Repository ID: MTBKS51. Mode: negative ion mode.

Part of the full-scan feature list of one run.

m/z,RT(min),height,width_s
652.642,17.97,2.1e1,5
833.546,17.97,2.1e1,4
219.876,17.97,2.0e1,5
493.720,17.97,1.9e1,5
538.718,17.97,1.1e1,5
605.659,17.98,2.6e1,3
170.868,17.98,2.6e1,5
788.562,17.98,2.4e1,3
582.712,17.98,2.3e1,4
416.775,17.98,2.0e1,6
328.820,17.98,1.6e1,5
572.686,17.99,2.9e1,4
129.878,17.99,2.6e1,5
740.577,17.99,1.3e1,5
688.613,17.99,1.1e1,4
521.718,17.99,3.1e1,7
648.627,17.99,2.9e1,4
182.897,17.99,2.3e1,5
790.553,17.99,1.9e1,3
136.869,18.00,1.7e1,4
216.870,18.00,1.2e1,8
420.786,18.01,4.1e1,5
115.919,18.01,1.8e1,4
100.951,18.01,1.8e1,3
369.756,18.01,1.3e1,3
496.712,18.02,3.1e1,7
435.725,18.02,2.6e1,5
689.617,18.02,1.1e1,3
671.637,18.03,4.1e1,7
207.830,18.03,2.2e1,7
525.710,18.04,3.5e1,7
642.636,18.04,2.8e1,2
421.784,18.04,2.1e1,4
101.943,18.04,1.6e1,9
616.695,18.04,1.5e1,5
105.934,18.04,1.5e1,9
749.577,18.04,1.5e1,4
425.680,18.04,1.0e1,5
336.864,18.05,3.7e1,5
757.560,18.05,2.6e1,6
190.871,18.05,1.5e1,5
215.862,18.05,1.4e1,4
134.865,18.05,1.3e1,8
700.593,18.05,1.3e1,3
535.721,18.05,1.6e1,4
558.689,18.05,1.4e1,5
364.799,18.06,3.3e1,9
480.721,18.06,3.2e1,6
706.600,18.06,1.7e1,3
693.593,18.06,1.6e1,3
629.629,18.06,1.1e1,4
103.920,18.07,2.5e1,14
335.796,18.07,1.9e1,4
347.796,18.07,1.6e1,4
209.830,18.07,8.1e0,4
571.690,18.08,1.9e1,6
425.782,18.08,1.4e1,7
115.922,18.08,1.2e1,6
260.864,18.09,1.7e1,4
147.941,18.09,1.1e1,4
272.798,18.09,6.1e0,3
350.839,18.10,1.2e1,3
150.916,18.10,9.1e0,4
336.860,18.10,3.7e1,4
171.874,18.10,1.9e1,4
380.784,18.10,1.6e1,6
689.584,18.10,1.1e1,3
582.639,18.10,8.2e0,4
421.796,18.11,2.5e1,2
736.565,18.11,9.1e0,5
207.935,18.11,7.1e0,5
295.827,18.11,6.1e0,3
186.878,18.12,1.5e1,4
756.563,18.12,1.1e1,6
767.603,18.12,7.7e0,6
183.017,18.13,1.7e1,7
658.653,18.14,1.4e1,4
599.713,18.14,1.1e1,3
298.812,18.14,9.4e0,4
726.564,18.14,8.1e0,3
254.826,18.15,9.1e0,7
115.919,18.15,7.1e0,4
352.848,18.16,3.6e1,5
134.874,18.16,1.2e1,6
604.694,18.16,5.1e0,4
208.839,18.16,1.0e1,3
486.701,18.16,8.1e0,3
554.727,18.18,1.6e1,5
290.788,18.18,1.1e1,5
453.784,18.19,2.8e1,6
543.690,18.19,5.1e0,5
135.904,18.19,5.1e0,6
103.950,18.20,8.2e0,5
693.602,18.20,6.5e0,4
152.894,18.21,2.1e1,6
146.891,18.21,8.1e0,3
658.646,18.21,1.8e1,5
118.997,18.21,7.1e0,8
515.697,18.21,4.1e0,4
693.583,18.22,5.1e0,4
100.950,18.23,9.1e0,6
455.788,18.24,9.1e0,4
512.765,18.24,6.2e0,4
543.690,18.24,5.1e0,5
401.801,18.24,4.1e0,5
353.850,18.24,3.0e0,3
103.921,18.25,1.8e1,4
180.896,18.25,1.2e1,3
129.879,18.25,1.2e1,5
215.858,18.25,8.1e0,4
342.835,18.25,6.1e0,5
152.897,18.26,2.3e1,10
424.773,18.26,1.5e1,5
116.929,18.27,1.2e1,4
160.894,18.27,9.1e0,8
159.894,18.27,8.1e0,4
364.785,18.27,1.5e1,5
115.916,18.27,7.1e0,4
252.827,18.27,7.1e0,5
164.892,18.27,6.1e0,4
246.811,18.27,5.6e0,4
542.735,18.27,5.1e0,5
101.940,18.28,6.1e0,5
217.859,18.29,3.6e1,6
453.781,18.30,2.0e1,5
336.796,18.30,6.2e0,5
504.726,18.30,3.0e0,4
459.750,18.31,9.1e0,4
229.016,18.31,6.1e0,5
174.876,18.32,2.6e1,3
206.972,18.32,1.4e1,11
150.917,18.32,8.1e0,5
262.859,18.32,3.0e1,4
145.929,18.32,1.9e1,8
134.989,18.32,1.0e1,7
136.909,18.33,8.1e0,9
206.922,18.33,4.1e0,4
575.634,18.33,3.0e0,5
759.534,18.33,3.0e0,8
687.649,18.34,6.1e0,4
218.870,18.35,2.6e1,10
417.805,18.35,3.0e0,3
105.937,18.36,1.2e1,3
156.893,18.36,1.2e1,8
206.977,18.36,1.2e1,5
215.865,18.36,5.1e0,4
207.925,18.38,6.1e0,5
651.659,18.38,3.0e0,4
194.899,18.38,3.0e0,3
217.863,18.38,3.2e1,3
174.881,18.38,1.8e1,6
152.893,18.38,1.4e1,5
118.997,18.38,7.1e0,3
263.867,18.39,3.8e1,12
116.927,18.39,1.7e1,6
115.923,18.39,6.2e0,5
765.594,18.39,2.0e0,3
127.875,18.39,2.0e0,3
162.933,18.41,9.1e0,3
406.809,18.41,5.1e0,5
216.872,18.41,4.1e0,4
660.692,18.41,2.0e0,6
453.785,18.42,1.5e1,7
162.894,18.42,1.3e1,7
301.805,18.42,4.1e0,6
475.787,18.42,2.0e0,4
437.752,18.42,2.0e0,5
410.778,18.42,2.0e0,5
714.627,18.43,6.1e0,4
118.942,18.43,5.1e0,2
270.869,18.43,4.1e0,4
134.987,18.44,1.1e1,4
101.943,18.44,6.1e0,2
656.716,18.44,2.0e0,4
145.934,18.45,1.4e1,3
196.880,18.45,3.0e0,4
352.849,18.46,2.0e1,8
234.923,18.46,4.1e0,3
112.983,18.46,4.1e0,4
118.996,18.47,1.0e1,3
180.899,18.47,7.1e0,8
306.829,18.47,3.0e0,7
533.726,18.47,2.0e0,4
570.703,18.48,1.1e1,5
467.773,18.48,8.1e0,3
161.901,18.48,5.1e0,4
338.878,18.48,4.1e0,5
521.740,18.49,5.1e0,5
536.750,18.49,3.0e0,3
653.635,18.49,2.0e0,4
217.856,18.49,2.3e1,6
469.777,18.49,1.4e1,5
100.947,18.49,8.1e0,2
379.788,18.49,7.1e0,2
308.857,18.49,6.1e0,4
142.906,18.49,3.0e0,3
144.944,18.50,3.0e0,6
262.857,18.51,2.0e1,4
171.872,18.51,6.1e0,7
128.922,18.51,4.9e0,4
